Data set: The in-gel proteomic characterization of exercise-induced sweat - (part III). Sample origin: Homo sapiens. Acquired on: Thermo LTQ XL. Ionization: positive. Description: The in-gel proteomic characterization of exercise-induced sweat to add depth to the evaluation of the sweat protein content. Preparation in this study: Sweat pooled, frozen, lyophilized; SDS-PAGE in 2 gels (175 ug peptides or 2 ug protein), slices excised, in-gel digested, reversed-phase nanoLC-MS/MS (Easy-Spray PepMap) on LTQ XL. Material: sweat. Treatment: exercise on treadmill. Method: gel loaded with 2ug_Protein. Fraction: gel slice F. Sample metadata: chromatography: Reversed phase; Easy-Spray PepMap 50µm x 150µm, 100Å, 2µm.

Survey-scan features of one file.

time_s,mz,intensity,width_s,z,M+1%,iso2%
1358,383.228,4.1e4,25,-,-,-
1358,824.920,3.4e4,25,-,-,-
1358,995.046,1.8e4,76,-,-,-
1358,708.973,1.6e4,158,-,-,-
1358,495.951,1.5e4,122,-,-,-
1358,917.153,1.3e4,55,-,-,-
1364,591.246,7.5e4,18,2,54,-
1364,500.257,7.3e4,18,2,56,-
1364,417.245,7.3e4,24,-,-,-
1364,386.203,6.5e4,18,-,-,-
1364,600.623,6.5e4,18,3,159,-
1364,625.329,6.3e4,24,-,-,-
1364,685.434,5.4e4,18,-,-,-
1364,1181.486,5.1e4,18,-,-,-
1364,753.387,4.8e4,39,-,-,-
1364,1171.532,4.3e4,18,-,-,-
1364,793.284,4.1e4,18,2,59,-
1364,374.202,3.4e4,18,-,-,-
1364,602.233,3.4e4,26,-,-,-
1364,586.268,3.3e4,33,-,-,-
1364,984.840,3.1e4,26,-,-,-
1364,457.240,2.9e4,32,-,-,-
1364,597.248,2.8e4,26,-,-,-
1364,464.974,2.7e4,136,-,-,-
1364,1254.968,2.0e4,55,-,-,-
1364,594.980,1.8e4,104,-,-,-
1364,491.099,1.7e4,114,-,-,-
1364,604.091,1.6e4,171,-,-,-
1364,710.131,1.6e4,85,-,-,-
1364,594.251,1.4e4,47,-,-,-
1364,431.084,1.4e4,223,-,-,-
1369,1249.041,7.6e4,20,-,-,-
1369,1223.462,6.4e4,20,2,155,-
1369,1035.417,6.0e4,20,2,70,-
1369,1040.393,5.2e4,20,1,59,-
1369,990.954,5.2e4,39,2,87,-
1369,457.055,5.1e4,165,-,-,-
1369,1249.541,4.4e4,28,-,-,-
1369,793.386,4.2e4,20,-,-,-
1369,798.377,3.7e4,92,-,-,-
1369,767.337,3.0e4,20,-,-,-
1369,446.019,2.9e4,187,-,-,-
1369,444.207,2.7e4,28,-,-,-
1369,463.088,2.6e4,69,-,-,-
1369,791.386,2.5e4,69,-,-,-
1369,688.608,2.5e4,28,-,-,-
1369,655.297,2.5e4,76,-,-,-
1369,677.297,2.4e4,20,-,-,-
1369,1002.443,2.3e4,54,-,-,-
1369,447.030,2.1e4,149,-,-,-
1369,889.353,1.8e4,35,-,-,-
1376,1173.440,5.1e4,37,2,109,-
1376,467.970,2.4e4,121,-,-,-
1376,517.933,1.7e4,84,-,-,-
1376,895.173,1.3e4,115,-,-,-
1376,468.993,1.2e4,76,-,-,-
1384,1092.918,5.9e4,30,-,-,-
1384,860.132,4.1e4,95,-,-,-
1384,435.073,3.5e4,102,-,-,-
1384,438.084,3.5e4,129,-,-,-
1384,658.357,3.0e4,44,-,-,-
1384,772.361,1.7e4,50,-,-,-
1384,425.049,1.6e4,129,-,-,-
1384,503.740,1.6e4,50,-,-,-
1384,429.944,1.1e4,37,-,-,-
1392,885.074,7.2e4,129,-,-,-
1392,775.470,6.0e4,22,-,-,-
1392,466.998,4.8e4,160,-,-,-
1392,865.059,3.1e4,157,-,-,-
1392,1006.473,2.5e4,68,-,-,-
1392,895.026,2.3e4,117,-,-,-
1392,1278.188,2.1e4,57,-,-,-
1392,560.064,1.9e4,120,-,-,-
1392,508.986,1.6e4,217,-,-,-
1392,906.032,1.4e4,63,-,-,-
1392,903.016,1.3e4,30,-,-,-
1392,545.108,1.1e4,37,-,-,-
1399,814.928,6.6e4,43,2,81,-
1399,555.760,5.2e4,22,-,-,-
1399,1003.515,5.0e4,22,-,-,-
1399,494.981,4.7e4,136,-,-,-
1399,502.260,4.4e4,22,-,-,-
1399,459.034,3.6e4,142,-,-,-
1399,628.340,3.5e4,45,-,-,-
1399,1011.391,3.1e4,36,2,84,-
1399,704.368,2.9e4,40,-,-,-
1399,485.981,2.8e4,165,-,-,-
1399,476.972,2.3e4,151,-,-,-
1399,907.057,2.0e4,74,-,-,-
1399,522.000,2.0e4,142,-,-,-
1399,484.973,1.7e4,84,-,-,-
1406,774.892,7.1e4,40,1,36,-
1406,473.969,6.7e4,150,-,-,-
1406,610.550,5.7e4,21,-,-,-
1406,611.302,5.5e4,21,-,-,-
1406,447.011,5.0e4,167,-,-,-
1406,724.115,4.9e4,82,-,-,-
1406,702.133,4.6e4,95,1,33,-
1406,383.007,4.4e4,173,-,-,-
1406,993.049,4.3e4,136,1,35,-
1406,487.004,4.2e4,202,-,-,-
1406,469.975,3.1e4,187,-,-,-
1406,887.073,2.7e4,98,-,-,-
1406,664.376,2.2e4,110,-,-,-
1406,509.947,1.3e4,62,-,-,-
1406,942.055,1.2e4,50,-,-,-
1413,489.242,4.8e4,27,-,-,-
1413,930.865,4.5e4,20,-,-,-
1413,915.033,4.1e4,95,1,42,67
1413,496.977,2.1e4,156,-,-,-
1413,427.006,2.0e4,129,-,-,-
1413,921.050,1.7e4,43,-,-,-
1413,488.980,1.7e4,182,-,-,-
1420,614.305,7.7e4,18,2,42,-
1420,860.384,7.7e4,30,-,-,-
1420,702.840,7.6e4,18,-,-,-
1420,580.804,7.2e4,18,-,-,-
1420,693.990,5.4e4,23,-,-,-
1420,829.405,4.4e4,32,-,-,-
1420,1004.934,4.1e4,80,-,-,-
1420,753.328,4.0e4,31,-,-,-
1420,614.054,3.9e4,18,2,75,-
1420,579.928,3.2e4,45,-,-,-
1420,910.399,3.0e4,31,-,-,-
1420,436.228,1.6e4,74,-,-,-
1426,600.306,4.5e4,38,-,-,-
1426,814.400,4.1e4,59,-,-,-
1426,491.644,3.4e4,37,-,-,-
1426,1102.582,3.2e4,52,-,-,-
1426,792.395,2.8e4,38,-,-,-
1426,483.219,2.6e4,31,-,-,-
1426,352.161,2.5e4,46,-,-,-
1426,482.718,2.4e4,87,-,-,-
1426,923.021,1.6e4,66,-,-,-
1431,371.228,7.9e4,32,-,-,-
1431,363.218,7.8e4,40,2,40,-
1431,1202.433,7.8e4,17,-,-,-
1431,410.668,6.5e4,17,-,-,-
1431,826.346,6.4e4,25,-,-,-
1431,551.296,4.5e4,17,-,-,-
1431,1262.558,4.1e4,25,1,63,-
1431,650.756,4.0e4,40,-,-,-
1431,1360.549,3.2e4,80,1,73,-
1431,404.032,3.2e4,114,-,-,-
1431,450.198,3.0e4,37,-,-,-
1431,597.640,2.5e4,73,-,-,-
1431,355.233,1.6e4,53,-,-,-
1437,889.407,6.9e4,19,-,-,-
1437,628.376,6.9e4,32,-,-,-
1437,372.224,5.3e4,25,-,-,-
1437,806.364,5.1e4,46,-,-,-
1437,882.466,5.0e4,34,-,-,-
1437,682.386,4.9e4,40,-,-,-
1437,446.039,4.5e4,142,-,-,-
1437,866.468,4.4e4,32,-,-,-
1437,886.471,4.3e4,25,-,-,-
1437,1332.537,4.3e4,37,-,-,-
1437,403.047,4.2e4,142,-,-,-
1437,433.736,3.6e4,32,2,78,-
1437,383.228,3.0e4,80,-,-,-
1437,863.203,1.9e4,52,-,-,-
1443,585.370,7.9e4,27,-,-,-
1443,571.295,5.8e4,34,-,-,-
1443,699.413,4.0e4,81,-,-,-
1443,929.043,2.9e4,45,-,-,-
1451,500.998,2.4e4,158,-,-,-
1451,601.978,1.7e4,45,3,144,-
1458,614.339,6.6e4,28,1,27,-
1458,737.734,5.7e4,21,-,-,-
1458,683.360,5.3e4,35,1,43,-
1458,678.338,5.1e4,35,-,-,-
1458,514.717,4.5e4,50,-,-,-
1458,780.424,3.6e4,35,-,-,-
1458,856.522,3.5e4,21,-,-,-
1458,361.197,3.4e4,67,-,-,-
1458,588.324,2.8e4,50,-,-,-
1458,468.071,1.8e4,129,-,-,-
1466,897.422,4.8e4,28,-,-,-
1466,740.538,3.7e4,42,-,-,-
1466,864.634,2.4e4,28,-,-,-
1472,668.407,4.3e4,20,-,-,-
1472,802.869,4.1e4,20,-,-,-
1472,630.278,3.4e4,43,-,-,-
1472,506.735,2.1e4,43,-,-,-
1472,654.965,1.5e4,90,3,111,-
1479,1757.154,4.0e4,21,-,-,-
1479,795.416,3.7e4,35,-,-,-
1479,522.263,2.4e4,28,-,-,-
1479,682.333,2.3e4,28,-,-,-
1479,581.285,2.2e4,28,-,-,-
1486,626.328,7.1e4,22,-,-,-
1486,684.122,2.6e4,123,-,-,-
1493,832.458,5.7e4,29,-,-,-
1493,879.179,5.0e4,49,1,42,49
1493,901.161,4.6e4,55,1,44,-
1493,698.103,1.9e4,121,-,-,-
1493,668.145,1.7e4,144,-,-,-
1500,797.398,7.7e4,22,-,-,-
1500,764.072,7.0e4,40,-,-,-
1500,640.850,6.9e4,22,-,-,-
1500,839.447,6.4e4,33,-,-,-
1500,515.219,4.5e4,41,-,-,-
1500,839.781,4.4e4,33,-,-,-
1500,1181.625,3.8e4,33,-,-,-
1500,680.349,3.4e4,22,-,-,-
1500,445.312,2.0e4,63,-,-,-
1507,787.609,7.0e4,20,2,63,-
1507,787.355,5.0e4,41,-,-,-
1507,846.433,2.6e4,33,-,-,-
1507,690.127,1.6e4,48,-,-,-
1507,513.313,1.4e4,40,-,-,-
1515,550.942,7.1e4,19,3,113,-
1515,826.411,6.2e4,19,-,-,-
1515,391.219,3.7e4,34,-,-,-
1515,717.370,1.7e4,41,-,-,-
1520,758.381,7.8e4,26,2,102,-
1520,530.292,7.8e4,40,-,-,-
1520,903.897,7.6e4,18,2,73,-
1520,757.890,7.5e4,18,-,-,-
1520,387.165,7.4e4,18,-,-,-
1520,744.367,6.4e4,18,-,-,-
1520,548.281,6.1e4,18,-,-,-
1520,372.687,6.1e4,26,-,-,-
1520,554.271,5.5e4,18,-,-,-
1520,799.356,5.5e4,18,2,64,-
1520,793.350,5.5e4,26,-,-,-
1520,385.218,5.4e4,33,-,-,-
1520,615.324,5.3e4,18,-,-,-
1520,760.854,4.9e4,18,-,-,-
1520,398.218,4.9e4,18,-,-,-
1520,804.843,4.8e4,26,-,-,-
1520,377.679,4.7e4,18,-,-,-
1520,516.207,4.7e4,18,-,-,-
1520,894.394,4.5e4,18,-,-,-
1520,598.297,3.9e4,26,-,-,-
1520,796.859,3.8e4,26,2,115,-
1520,544.286,3.6e4,26,-,-,-
1520,524.306,3.5e4,18,-,-,-
1520,625.308,3.5e4,34,-,-,-
1520,872.461,2.9e4,26,-,-,-
1520,369.176,2.7e4,93,-,-,-
1520,470.747,2.5e4,26,-,-,-
1520,1024.374,2.2e4,48,-,-,-
1520,524.581,1.8e4,56,-,-,-
1520,444.023,1.6e4,128,-,-,-
1526,811.404,4.3e4,21,-,-,-
1526,425.237,2.0e4,41,-,-,-
1526,430.087,1.4e4,101,-,-,-
1533,646.815,4.0e4,30,2,92,-
1533,711.343,9.3e3,38,-,-,-
1541,657.361,7.5e4,23,-,-,-
1541,899.914,5.0e4,23,-,-,-
1541,706.894,4.0e4,23,-,-,-
1541,657.862,2.9e4,31,-,-,-
1541,634.317,2.6e4,37,-,-,-
1541,489.084,1.0e4,101,-,-,-
1549,561.249,7.3e4,30,-,-,-
1549,546.787,6.6e4,23,-,-,-
1549,571.295,4.6e4,37,2,65,-
1549,361.025,8.5e3,53,-,-,-
1556,956.206,3.9e4,22,-,-,-
1556,774.377,3.3e4,22,2,83,-
1556,566.114,3.1e4,53,-,-,-
1556,956.406,3.0e4,61,-,-,-
1556,785.411,2.7e4,45,-,-,-
1556,1099.258,2.1e4,30,-,-,-
1556,511.065,1.2e4,86,-,-,-
1564,638.983,6.3e4,22,3,80,-
1564,859.464,4.5e4,38,-,-,-
1564,588.096,4.4e4,61,-,-,-
1564,890.925,3.1e4,53,-,-,-
1564,626.973,1.3e4,46,-,-,-
1564,360.027,9.9e3,46,-,-,-
1564,772.434,9.1e3,61,-,-,-
1571,611.000,1.7e4,53,-,-,-
1571,690.127,1.2e4,46,-,-,-
1579,695.846,3.2e4,43,-,-,-
1579,427.302,2.6e4,49,-,-,-
1586,664.981,3.2e4,48,-,-,-
1586,431.084,9.1e3,61,-,-,-
1594,972.428,2.3e4,40,-,-,-
1594,371.315,1.7e4,961,-,-,-
1602,1049.516,5.0e4,33,-,-,-
1602,785.414,2.9e4,40,-,-,-
1608,383.228,7.9e4,41,-,-,-
1608,980.514,7.9e4,17,-,-,-
1608,804.737,7.7e4,17,-,-,-
1608,1107.578,7.6e4,17,1,95,-
1608,584.797,7.3e4,32,-,-,-
1608,578.551,7.2e4,17,-,-,-
1608,1205.108,7.0e4,17,2,113,-
1608,527.769,7.0e4,17,-,-,-
1608,891.430,6.8e4,25,-,-,-
1608,698.383,6.6e4,40,-,-,-
1608,589.801,6.4e4,24,2,91,-
1608,652.340,6.1e4,33,-,-,-
1608,455.223,6.0e4,17,-,-,-
1608,1235.634,5.9e4,24,-,-,-
1608,400.193,5.8e4,17,-,-,-
1608,715.368,5.7e4,24,-,-,-
1608,397.218,5.5e4,17,-,-,-
1608,740.403,5.4e4,25,-,-,-
1608,1136.567,5.4e4,17,-,-,-
1608,485.282,5.4e4,17,-,-,-
1608,982.436,5.4e4,25,-,-,-
1608,424.193,5.3e4,17,-,-,-
1608,425.213,5.2e4,25,-,-,-
1608,353.156,5.2e4,17,-,-,-
1608,695.346,5.0e4,70,-,-,-
1608,1435.749,5.0e4,17,-,-,-
1608,385.219,4.9e4,32,-,-,-
1608,714.703,4.6e4,24,-,-,-
1608,865.943,4.6e4,24,2,83,-
1608,811.405,4.6e4,63,-,-,-
1608,1207.641,4.5e4,17,-,-,-
1608,498.193,4.5e4,17,-,-,-
1608,819.398,4.3e4,25,-,-,-
1608,568.786,4.2e4,40,-,-,-
1608,1006.526,3.5e4,32,-,-,-
1608,513.277,3.4e4,32,-,-,-
1608,612.295,3.4e4,24,-,-,-
1608,724.405,3.4e4,32,-,-,-
1608,982.937,3.1e4,41,-,-,-
1608,1022.523,3.1e4,48,-,-,-
1608,552.295,3.0e4,55,-,-,-
1608,368.192,2.9e4,47,-,-,-
1608,583.556,2.2e4,40,-,-,-
1608,446.219,1.8e4,47,-,-,-
1613,534.258,4.6e4,26,-,-,-
1613,804.845,4.0e4,25,-,-,-
1613,839.441,3.0e4,40,-,-,-
1613,808.358,2.0e4,47,-,-,-
1619,702.840,7.5e4,21,2,61,-
1619,852.386,6.8e4,21,-,-,-
1619,1001.915,6.4e4,21,-,-,-
1619,974.526,6.2e4,21,-,-,-
1619,397.171,5.7e4,21,-,-,-
1619,580.805,5.2e4,32,-,-,-
1619,910.926,4.8e4,28,-,-,-
1619,996.938,4.6e4,28,2,85,-
1619,388.254,3.7e4,21,-,-,-
1619,771.297,3.1e4,21,-,-,-
1634,928.440,5.5e4,31,1,56,-
1634,572.283,1.1e4,31,-,-,-
1642,767.898,3.8e4,39,-,-,-
1650,539.283,5.6e4,24,2,57,-
1650,1180.244,5.4e4,30,-,-,-
1650,566.266,4.8e4,64,-,-,-
1650,766.345,4.3e4,46,2,54,-
1650,758.362,4.0e4,44,2,80,-
1650,1078.563,3.5e4,56,-,-,-
1650,512.266,2.6e4,101,-,-,-
1650,357.066,1.4e4,52,-,-,-
1657,601.065,7.6e4,28,-,-,-
1657,944.196,6.5e4,36,-,-,-
1657,945.198,6.4e4,43,-,-,-
1657,1180.745,3.8e4,30,-,-,-
1657,492.907,3.6e4,38,3,77,-
1665,610.295,7.6e4,36,-,-,-
1665,759.847,2.0e4,43,-,-,-
1678,506.719,3.3e4,33,-,-,-
1678,444.208,2.7e4,40,-,-,-
1685,578.302,6.5e4,26,2,50,-
1685,409.034,3.9e4,102,-,-,-
1685,766.869,3.3e4,48,-,-,-
1685,514.297,2.4e4,71,-,-,-
1685,712.876,1.6e4,56,-,-,-
1692,785.378,7.0e4,34,-,-,-
1692,821.394,3.4e4,47,-,-,-
1692,990.475,2.6e4,43,-,-,-
1704,839.380,1.2e4,64,-,-,-
1720,604.821,7.3e4,25,-,-,-
1720,604.570,6.8e4,25,-,-,-
1720,511.610,2.1e4,58,-,-,-
1728,780.893,3.4e4,41,-,-,-
1728,975.959,3.0e4,74,-,-,-
1728,428.286,1.8e4,33,-,-,-
1736,427.302,1.7e4,152,-,-,-
1736,792.881,1.5e4,42,-,-,-
1736,409.292,1.4e4,50,-,-,-
1736,504.105,8.6e3,73,-,-,-
1736,519.137,8.1e3,108,-,-,-
1745,747.390,7.6e4,25,-,-,-
1745,645.826,7.0e4,33,2,68,-
1745,584.339,6.5e4,25,-,-,-
1745,828.408,6.4e4,25,-,-,-
1745,876.430,5.8e4,25,-,-,-
1745,1040.780,5.5e4,33,3,143,-
1745,602.322,5.2e4,33,-,-,-
1745,651.827,5.0e4,25,-,-,-
1745,632.359,4.1e4,25,-,-,-
1745,414.234,3.9e4,25,-,-,-
1745,467.764,3.7e4,25,-,-,-
1745,372.187,3.6e4,25,-,-,-
1745,673.843,3.5e4,33,2,82,-
1745,821.438,3.3e4,25,-,-,-
1745,1398.615,2.9e4,33,2,233,-
1745,1317.588,2.6e4,33,2,131,-
1745,443.260,2.4e4,25,-,-,-
1745,528.191,2.3e4,67,-,-,-
